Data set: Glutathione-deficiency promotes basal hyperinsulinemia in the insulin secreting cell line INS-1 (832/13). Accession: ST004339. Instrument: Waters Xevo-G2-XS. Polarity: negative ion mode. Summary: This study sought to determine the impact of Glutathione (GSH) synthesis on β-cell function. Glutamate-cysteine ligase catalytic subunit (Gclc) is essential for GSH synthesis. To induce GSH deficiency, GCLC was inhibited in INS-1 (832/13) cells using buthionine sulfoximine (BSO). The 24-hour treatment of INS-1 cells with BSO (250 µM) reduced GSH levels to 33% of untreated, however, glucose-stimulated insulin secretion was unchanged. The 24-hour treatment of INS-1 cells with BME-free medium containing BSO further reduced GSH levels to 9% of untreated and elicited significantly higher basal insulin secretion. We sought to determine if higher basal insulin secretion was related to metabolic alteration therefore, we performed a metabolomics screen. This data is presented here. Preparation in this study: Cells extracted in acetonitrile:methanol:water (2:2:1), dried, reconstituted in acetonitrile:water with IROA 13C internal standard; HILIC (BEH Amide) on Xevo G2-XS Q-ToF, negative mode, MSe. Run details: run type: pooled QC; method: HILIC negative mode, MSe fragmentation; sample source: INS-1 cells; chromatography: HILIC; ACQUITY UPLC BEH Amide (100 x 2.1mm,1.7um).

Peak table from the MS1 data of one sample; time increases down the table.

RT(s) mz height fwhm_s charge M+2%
129 435.254 3.1e3 49 - -
129 964.627 2.9e3 11 - -
129 457.239 2.6e3 8 - -
129 425.123 2.6e3 5 - -
130 214.071 3.3e4 112 - -
130 227.090 3.0e4 12 - -
130 926.597 1.4e4 25 1 -
130 755.485 1.0e4 9 - -
130 931.626 9.1e3 25 - -
130 783.548 7.5e3 5 - -
130 940.607 7.5e3 6 1 66
130 204.051 6.1e3 5 - -
130 260.069 4.9e3 34 - -
130 139.112 4.4e3 11 - -
130 254.176 3.0e3 8 - -
130 268.128 2.6e3 10 - -
130 287.990 2.6e3 6 - -
131 902.591 3.2e4 6 1 -
131 872.612 2.5e4 4 - -
131 505.256 2.2e4 13 1 -
131 916.605 2.1e4 8 1 -
131 900.585 1.7e4 25 1 -
131 495.272 1.4e4 14 1 -
131 912.586 1.3e4 4 1 106
131 266.107 1.2e4 9 - -
131 932.631 9.0e3 11 1 -
131 236.993 8.6e3 12 - -
131 369.299 8.5e3 9 - -
131 256.958 7.8e3 11 - -
131 409.305 6.5e3 20 - -
131 936.597 5.9e3 10 1 -
131 938.612 5.8e3 19 - -
131 956.637 5.8e3 10 - -
131 887.584 4.6e3 30 - -
131 457.362 4.0e3 10 - -
131 945.632 4.0e3 9 - -
131 231.122 3.6e3 6 - -
131 254.173 3.4e3 10 - -
131 473.283 3.1e3 20 - -
131 176.979 3.0e3 13 - -
131 269.246 3.0e3 7 - -
131 503.238 3.0e3 28 - -
131 248.079 2.8e3 6 - -
131 966.624 2.7e3 6 - -
131 970.632 2.7e3 11 - -
131 964.611 2.7e3 10 - -
132 918.620 6.5e4 4 1 -
132 920.631 5.8e4 5 1 37
132 904.608 5.5e4 5 1 -
132 906.622 4.9e4 6 1 -
132 391.282 2.3e4 11 1 -
132 952.613 8.8e3 11 1 93
132 383.292 5.7e3 6 - -
132 706.488 5.0e3 5 - -
132 144.044 4.3e3 68 - -
132 960.595 4.1e3 15 1 -
132 976.627 3.8e3 9 - -
132 411.319 3.5e3 10 - -
132 982.648 3.2e3 9 - -
132 986.622 3.2e3 9 1 95
132 962.612 3.0e3 30 - -
132 346.978 2.7e3 6 - -
132 517.253 2.7e3 7 - -
132 176.842 2.6e3 68 - -
133 808.582 4.8e4 4 1 30
133 888.576 3.3e4 5 1 -
133 792.839 3.2e4 3 - -
133 848.569 2.4e4 13 - -
133 875.579 1.9e4 6 - -
133 479.238 1.2e4 11 - -
133 342.266 6.3e3 9 - -
133 462.298 5.8e3 8 - -
133 974.614 5.7e3 6 - -
133 170.995 3.1e3 11 - -
134 862.563 4.0e4 3 1 -
134 849.573 3.5e4 7 - -
134 734.509 3.1e4 4 - -
134 948.597 1.0e4 8 - -
134 950.614 8.4e3 12 - -
134 327.231 5.8e3 5 - -
134 1062.812 4.1e3 4 - -
134 244.141 3.5e3 7 - -
135 695.464 6.4e4 5 1 -
135 858.616 3.1e4 10 - -
135 719.466 2.8e4 4 - -
135 303.232 1.5e4 7 1 -
135 709.484 1.4e4 5 - -
135 147.064 1.2e4 19 - -
135 436.281 6.9e3 6 1 -
135 477.223 5.4e3 15 - -
135 329.240 4.0e3 7 - -
135 465.304 2.5e3 14 - -
135 982.599 2.4e3 10 - -
136 847.602 5.8e4 18 - -
136 754.537 5.6e4 5 1 -
136 784.583 5.1e4 4 1 -
136 693.449 1.0e4 12 - -
136 926.615 9.5e3 7 - -
136 924.594 6.8e3 31 1 -
136 355.282 5.6e3 5 - -
